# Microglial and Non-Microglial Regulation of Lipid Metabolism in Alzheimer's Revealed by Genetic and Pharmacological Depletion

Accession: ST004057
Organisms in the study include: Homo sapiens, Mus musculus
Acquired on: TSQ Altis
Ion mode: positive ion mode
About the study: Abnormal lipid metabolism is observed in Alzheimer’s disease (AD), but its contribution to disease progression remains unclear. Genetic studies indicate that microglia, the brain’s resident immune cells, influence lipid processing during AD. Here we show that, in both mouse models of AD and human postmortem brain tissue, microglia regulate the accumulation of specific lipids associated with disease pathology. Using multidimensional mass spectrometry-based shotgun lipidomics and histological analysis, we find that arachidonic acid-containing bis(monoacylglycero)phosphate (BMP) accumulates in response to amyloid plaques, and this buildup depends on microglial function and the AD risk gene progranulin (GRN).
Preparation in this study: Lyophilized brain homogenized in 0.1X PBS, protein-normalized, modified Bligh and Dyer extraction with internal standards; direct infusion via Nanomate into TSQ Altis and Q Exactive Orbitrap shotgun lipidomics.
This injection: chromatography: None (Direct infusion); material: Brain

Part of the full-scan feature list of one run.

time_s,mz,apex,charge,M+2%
20,605.6,2.4e5,-,-
20,886.8,2.9e5,-,-
20,956.7,2.8e5,-,-
20,912.6,2.7e5,-,-
20,988.5,2.4e5,-,-
20,939.9,2.2e5,-,-
21,919.1,3.0e5,-,-
21,957.8,3.0e5,-,-
21,824.7,2.9e5,-,-
21,577.6,2.8e5,-,-
21,998.6,2.5e5,-,-
21,956.3,3.0e5,-,-
21,965.2,2.8e5,-,-
21,979.2,1.9e5,-,-
22,665.8,2.8e5,-,-
22,626.5,2.6e5,-,-
22,964.0,2.0e5,-,-
22,614.7,2.9e5,-,-
22,541.4,2.7e5,-,-
23,952.8,2.8e5,-,-
23,974.1,2.6e5,-,-
23,902.9,2.5e5,-,-
23,510.0,2.6e5,-,-
23,521.5,2.3e5,-,-
23,990.3,2.0e5,-,-
24,511.5,3.0e5,-,-
24,843.8,2.9e5,-,-
24,857.1,2.8e5,-,-
24,863.8,2.8e5,-,-
24,513.9,3.0e5,-,-
24,888.0,2.8e5,-,-
24,961.4,2.6e5,-,-
24,579.9,2.6e5,-,-
25,745.2,3.0e5,-,-
25,629.7,2.9e5,-,-
25,912.9,2.5e5,-,-
25,853.0,2.9e5,-,-
25,959.9,2.7e5,-,-
25,986.0,2.7e5,-,-
25,988.9,2.4e5,-,-
26,847.7,3.0e5,-,-
26,957.2,3.0e5,-,-
26,995.6,2.9e5,-,-
26,580.6,2.3e5,-,-
26,541.9,2.3e5,-,-
26,954.5,3.0e5,-,-
26,666.8,2.9e5,-,-
26,673.9,2.5e5,-,-
26,927.2,2.5e5,-,-
27,659.0,2.3e5,-,-
27,885.3,2.9e5,-,-
27,659.8,2.7e5,-,-
27,534.8,2.4e5,-,-
27,528.6,2.0e5,-,-
28,905.9,2.3e5,-,-
28,582.0,2.3e5,-,-
28,880.0,2.2e5,-,-
28,975.0,2.8e5,-,-
28,602.0,2.8e5,-,-
28,965.3,1.8e5,-,-
29,686.8,2.9e5,-,-
29,559.4,2.9e5,-,-
29,655.6,2.8e5,-,-
29,976.7,2.8e5,-,-
29,861.1,2.6e5,-,-
29,522.4,2.6e5,-,-
29,685.8,2.6e5,-,-
29,537.7,2.9e5,-,-
29,628.6,2.9e5,-,-
29,904.0,2.8e5,-,-
29,932.5,2.7e5,-,-
29,707.9,2.6e5,-,-
29,929.1,2.6e5,-,-
30,895.4,2.9e5,-,-
30,827.8,2.8e5,-,-
30,676.7,2.7e5,-,-
30,985.5,2.7e5,-,-
30,984.1,2.7e5,-,-
30,637.7,2.9e5,-,-
30,988.4,2.8e5,-,-
30,873.5,2.7e5,-,-
30,889.9,2.4e5,-,-
30,540.2,2.4e5,-,-
31,690.4,3.0e5,-,-
31,960.9,2.8e5,-,-
31,589.7,2.7e5,-,-
31,999.1,2.6e5,-,-
31,719.3,2.5e5,-,-
31,997.1,2.3e5,-,-
31,955.9,2.8e5,-,-
31,979.5,2.6e5,-,-
32,541.9,2.8e5,-,-
32,588.5,3.0e5,-,-
32,996.4,3.0e5,-,-
32,649.0,2.6e5,-,-
33,654.2,2.9e5,-,-
33,925.6,2.8e5,-,-
33,634.2,2.8e5,-,-
33,986.5,2.6e5,-,-
33,622.2,2.4e5,-,-
